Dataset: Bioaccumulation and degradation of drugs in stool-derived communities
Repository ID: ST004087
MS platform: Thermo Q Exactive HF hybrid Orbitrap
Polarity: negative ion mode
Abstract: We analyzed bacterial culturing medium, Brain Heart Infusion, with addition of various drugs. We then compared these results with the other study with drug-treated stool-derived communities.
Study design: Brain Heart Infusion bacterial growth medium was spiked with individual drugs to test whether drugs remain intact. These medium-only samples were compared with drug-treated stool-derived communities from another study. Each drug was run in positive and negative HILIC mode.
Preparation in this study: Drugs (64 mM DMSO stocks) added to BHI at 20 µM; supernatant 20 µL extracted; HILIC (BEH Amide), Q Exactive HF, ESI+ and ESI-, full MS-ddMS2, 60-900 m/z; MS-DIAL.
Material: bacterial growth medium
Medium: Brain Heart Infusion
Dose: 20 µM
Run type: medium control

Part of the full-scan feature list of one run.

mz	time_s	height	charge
411.153	105	4.2e5	-
364.067	105	4.1e5	-
82.953	105	3.3e5	-
116.544	105	1.7e5	-
313.201	105	1.7e5	-
212.069	105	1.4e5	-
279.060	105	1.4e5	-
520.089	105	1.4e5	-
254.045	105	1.3e5	-
78.023	105	9.2e5	-
155.082	105	9.0e5	-
512.157	105	8.4e5	1
458.146	105	7.6e5	-
329.135	105	7.6e5	-
201.088	105	6.2e5	-
399.152	105	5.8e5	-
136.991	105	5.4e5	-
139.051	105	3.9e5	-
540.176	105	3.9e5	-
474.094	105	3.8e5	-
300.157	105	3.6e5	-
267.060	105	3.0e5	-
453.072	105	2.8e5	-
413.168	105	2.8e5	-
200.069	105	2.6e5	-
421.135	105	2.5e5	-
127.050	105	2.4e5	-
201.034	105	2.4e5	-
204.981	105	2.3e5	-
299.125	105	2.2e5	-
247.039	105	2.2e5	-
116.542	105	2.2e5	-
315.103	105	2.1e5	-
349.075	105	2.0e5	-
425.143	105	1.8e5	-
595.285	105	1.7e5	-
78.274	105	1.6e5	-
495.131	105	1.5e5	-
79.956	105	1.3e5	-
235.082	105	1.3e5	-
541.172	106	1.2e6	1
281.088	106	1.2e6	1
191.049	106	9.1e5	-
148.043	106	8.6e5	-
366.015	106	7.5e5	-
298.997	106	5.6e5	-
411.225	106	5.2e5	1
526.227	106	3.9e5	-
358.145	106	3.5e5	-
350.051	106	2.4e5	-
310.551	106	2.0e5	-
617.229	106	1.9e5	-
313.650	106	1.8e5	-
244.130	106	1.6e5	-
84.950	106	1.5e5	-
291.099	106	8.2e5	-
321.109	106	7.7e5	-
362.092	106	4.0e5	-
412.020	106	2.7e5	-
263.104	106	2.0e5	-
314.136	106	1.8e5	-
373.123	106	1.8e5	-
202.018	106	1.5e5	-
295.042	106	1.4e5	-
356.183	106	1.4e5	-
297.055	106	1.3e5	-
147.029	106	1.3e5	-
328.188	107	8.2e5	1
303.070	107	4.9e5	-
190.072	107	2.0e5	-
252.088	107	2.0e5	-
187.018	107	2.0e5	-
309.102	107	2.0e5	-
225.088	107	1.7e5	-
290.034	107	1.6e5	-
341.085	107	1.4e5	-
398.103	107	1.4e5	-
167.001	107	1.3e5	-
368.183	107	1.5e5	-
290.115	107	6.1e5	1
94.994	107	5.9e5	-
348.178	108	5.2e5	1
356.121	108	4.4e5	-
360.178	108	2.8e5	-
336.120	108	2.4e5	-
158.045	108	2.2e5	-
362.193	108	1.9e5	-
378.124	108	1.6e5	-
369.140	108	1.3e5	-
162.042	108	4.2e5	-
338.110	108	2.0e5	-
333.094	108	1.3e5	-
250.057	109	2.9e5	-
114.019	109	1.6e5	-
404.183	109	1.4e5	1
165.078	109	6.9e5	-
204.051	109	2.5e5	-
211.083	109	1.5e5	-
158.056	109	1.3e5	-
146.938	110	1.1e6	-
186.113	110	9.4e5	1
294.028	110	2.4e5	-
350.143	110	2.2e5	-
262.091	110	1.5e5	-
282.156	110	1.4e5	-
342.106	110	1.5e6	1
143.045	110	9.9e5	1
319.078	110	4.1e5	-
224.114	110	4.0e5	-
309.101	110	2.7e5	-
169.061	110	1.9e5	-
280.067	110	1.3e5	-
245.078	110	5.2e5	-
241.083	110	5.2e5	-
212.104	110	1.5e5	-
184.061	111	7.8e5	1
174.933	111	2.1e5	-
425.241	112	1.2e6	1
99.044	112	5.3e5	-
215.049	112	3.5e5	-
245.114	112	3.1e5	-
323.098	112	2.0e5	-
298.055	112	1.8e5	-
197.056	112	1.5e5	-
173.104	112	1.5e5	-
270.146	112	1.4e5	-
745.358	112	8.5e5	1
275.039	112	5.6e5	-
229.119	112	4.7e5	1
313.114	112	3.6e5	-
261.088	112	3.2e5	-
485.262	112	2.1e5	1
154.062	112	1.9e5	-
508.278	112	1.6e5	-
244.130	112	1.4e5	-
341.108	112	1.3e5	-
101.024	112	8.7e5	-
255.072	112	5.4e5	-
209.104	112	2.3e5	-
216.088	112	1.7e5	-
467.251	112	1.4e5	-
200.056	113	3.5e5	-
101.004	113	1.4e5	-
249.055	113	1.3e5	-
455.167	113	1.7e5	-
437.157	113	1.3e5	-
191.001	114	1.0e6	1
164.057	114	7.4e5	-
376.224	114	1.7e5	-
366.131	114	1.6e5	-
352.152	114	1.4e5	-
356.256	114	1.2e6	1
124.062	114	9.1e5	-
426.150	114	6.3e5	1
389.097	114	5.8e5	1
209.049	114	4.4e5	-
551.215	114	3.9e5	-
348.133	114	3.8e5	1
375.152	114	3.2e5	-
519.210	114	2.9e5	-
338.100	114	2.1e5	-
326.092	114	1.4e5	-
68.776	114	1.3e5	-
336.120	115	1.3e6	1
231.044	115	8.3e5	1
389.157	115	8.0e5	1
588.269	115	5.1e5	1
278.159	115	4.3e5	-
265.066	115	2.4e5	-
167.001	115	2.2e5	-
370.199	115	1.7e5	-
362.165	115	1.5e5	-
419.113	115	1.4e5	-
311.081	115	1.3e5	-
349.013	115	1.3e5	-
427.137	115	7.8e5	-
271.145	115	5.3e5	-
518.226	115	5.2e5	1
566.284	115	2.6e5	1
584.367	115	2.0e5	-
590.227	115	1.8e5	-
303.120	115	1.6e5	-
514.198	115	1.4e5	-
328.115	115	1.3e5	-
265.019	115	1.1e6	-
441.199	115	4.8e5	1
285.084	115	2.8e5	-
311.065	115	2.3e5	-
226.145	115	1.9e5	-
464.190	115	1.7e5	-
228.045	115	1.4e5	-
201.034	116	1.4e6	-
429.145	116	6.8e5	1
152.023	116	6.6e5	-
303.060	116	3.9e5	-
353.068	116	3.8e5	-
132.056	116	3.4e5	-
108.019	116	3.1e5	-
296.957	116	2.7e5	-
479.063	116	1.6e5	-
